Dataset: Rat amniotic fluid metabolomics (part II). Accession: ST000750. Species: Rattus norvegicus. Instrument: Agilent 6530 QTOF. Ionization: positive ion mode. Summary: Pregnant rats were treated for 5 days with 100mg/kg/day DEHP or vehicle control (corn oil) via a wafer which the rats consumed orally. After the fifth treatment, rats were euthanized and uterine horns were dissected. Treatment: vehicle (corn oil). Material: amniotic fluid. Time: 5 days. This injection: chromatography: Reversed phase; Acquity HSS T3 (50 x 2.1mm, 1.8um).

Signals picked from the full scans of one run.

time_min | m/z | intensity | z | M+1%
0.49 | 110.009 | 7.0e5 | 1 | 15
0.49 | 151.035 | 3.2e5 | 1 | 18
0.50 | 146.165 | 1.7e5 | - | -
0.50 | 223.989 | 3.4e4 | - | -
0.51 | 147.113 | 7.2e5 | 1 | 7
0.51 | 130.086 | 1.5e5 | 1 | 6
0.51 | 203.223 | 4.8e4 | 1 | 11
0.51 | 133.097 | 4.3e4 | 1 | 8
0.51 | 84.081 | 1.7e4 | - | -
0.51 | 116.071 | 1.6e4 | - | -
0.54 | 327.052 | 1.5e5 | 1 | 9
0.54 | 169.095 | 1.2e5 | 1 | 7
0.54 | 531.014 | 4.8e4 | - | -
0.54 | 259.064 | 4.3e4 | 1 | 10
0.54 | 463.027 | 4.2e4 | - | -
0.54 | 395.039 | 3.4e4 | 1 | 11
0.54 | 599.002 | 2.7e4 | - | -
0.54 | 702.865 | 2.2e4 | - | -
0.54 | 634.877 | 2.1e4 | - | -
0.54 | 631.114 | 1.5e4 | - | -
0.54 | 838.839 | 1.4e4 | - | -
0.54 | 226.952 | 3.8e5 | - | -
0.54 | 90.977 | 1.6e5 | - | -
0.54 | 158.964 | 1.2e5 | 1 | 3
0.54 | 430.915 | 7.1e4 | 1 | 7
0.54 | 362.927 | 6.5e4 | - | -
0.54 | 498.902 | 3.7e4 | - | -
0.54 | 242.925 | 2.7e4 | - | -
0.54 | 294.940 | 2.2e4 | - | -
0.54 | 164.920 | 2.0e4 | - | -
0.55 | 191.076 | 1.6e5 | 1 | 7
0.55 | 352.898 | 1.9e4 | - | -
0.56 | 216.922 | 1.0e5 | - | -
0.56 | 427.152 | 8.2e4 | 1 | 16
0.56 | 80.948 | 7.1e4 | - | -
0.56 | 359.164 | 3.4e4 | 1 | 15
0.56 | 218.919 | 3.2e4 | - | -
0.56 | 82.945 | 2.4e4 | - | -
0.56 | 495.139 | 2.1e4 | 1 | 19
0.56 | 595.238 | 2.0e4 | - | -
0.57 | 527.250 | 4.1e4 | - | -
0.57 | 206.893 | 2.7e4 | - | -
0.57 | 208.890 | 1.8e4 | - | -
0.63 | 61.023 | 4.9e5 | 1 | 2
0.63 | 121.051 | 5.7e4 | - | -
0.63 | 74.042 | 1.8e4 | - | -
0.64 | 249.134 | 1.0e5 | 1 | 10
0.64 | 257.125 | 5.2e4 | - | -
0.64 | 320.208 | 4.2e4 | - | -
0.64 | 136.027 | 3.1e4 | - | -
0.64 | 90.036 | 2.5e4 | - | -
0.64 | 132.056 | 7.0e5 | 1 | 6
0.64 | 154.037 | 1.1e5 | - | -
0.64 | 170.013 | 2.7e4 | - | -
0.70 | 162.103 | 2.8e4 | - | -
0.72 | 215.008 | 2.6e5 | 1 | 7
0.72 | 236.990 | 7.6e4 | - | -
0.72 | 451.002 | 2.1e4 | - | -
0.72 | 429.020 | 1.9e4 | 1 | 18
0.72 | 130.041 | 1.5e4 | 1 | 10
0.76 | 173.038 | 1.5e4 | - | -
0.79 | 135.006 | 3.1e4 | - | -
0.79 | 194.022 | 2.0e4 | - | -
0.82 | 244.090 | 2.0e4 | - | -
0.83 | 130.049 | 2.2e5 | 1 | 6
0.83 | 84.043 | 2.1e4 | - | -
0.83 | 266.072 | 1.8e4 | - | -
0.85 | 140.066 | 2.4e4 | - | -
0.86 | 118.085 | 2.1e6 | 1 | 6
0.86 | 72.080 | 1.6e6 | 1 | 5
0.86 | 55.054 | 3.8e4 | - | -
0.89 | 192.031 | 3.7e4 | 1 | 9
0.90 | 204.120 | 9.2e4 | 1 | 11
0.90 | 130.083 | 5.9e4 | 1 | 7
0.90 | 148.095 | 2.9e4 | 1 | 8
0.92 | 455.188 | 2.3e5 | 1 | 22
0.92 | 477.169 | 4.2e4 | 1 | 23
0.92 | 228.096 | 3.5e4 | - | -
0.92 | 453.171 | 2.7e4 | 1 | 25
0.92 | 407.188 | 2.5e4 | 1 | 19
0.93 | 192.157 | 2.2e5 | 1 | 10
0.93 | 112.049 | 9.4e4 | 1 | 6
0.93 | 173.040 | 3.0e4 | - | -
0.93 | 385.206 | 2.2e4 | 1 | 22
0.94 | 158.115 | 2.3e5 | 1 | 9
0.94 | 250.078 | 2.8e4 | 1 | 12
0.94 | 180.097 | 1.7e4 | 1 | 18
0.96 | 150.056 | 2.9e6 | 1 | 7
0.96 | 133.030 | 4.9e5 | 1 | 6
0.96 | 104.051 | 2.7e5 | 1 | 5
0.96 | 204.061 | 7.2e4 | - | -
0.96 | 172.038 | 3.3e4 | - | -
0.96 | 56.048 | 2.5e4 | 1 | 5
0.96 | 102.053 | 1.8e4 | 1 | 7
0.98 | 123.042 | 1.6e4 | 1 | 13
0.99 | 166.059 | 2.9e4 | - | -
0.99 | 280.136 | 2.5e4 | 1 | 14
0.99 | 154.044 | 2.4e4 | - | -
0.99 | 132.073 | 1.7e4 | - | -
1.01 | 215.013 | 8.6e4 | 1 | 7
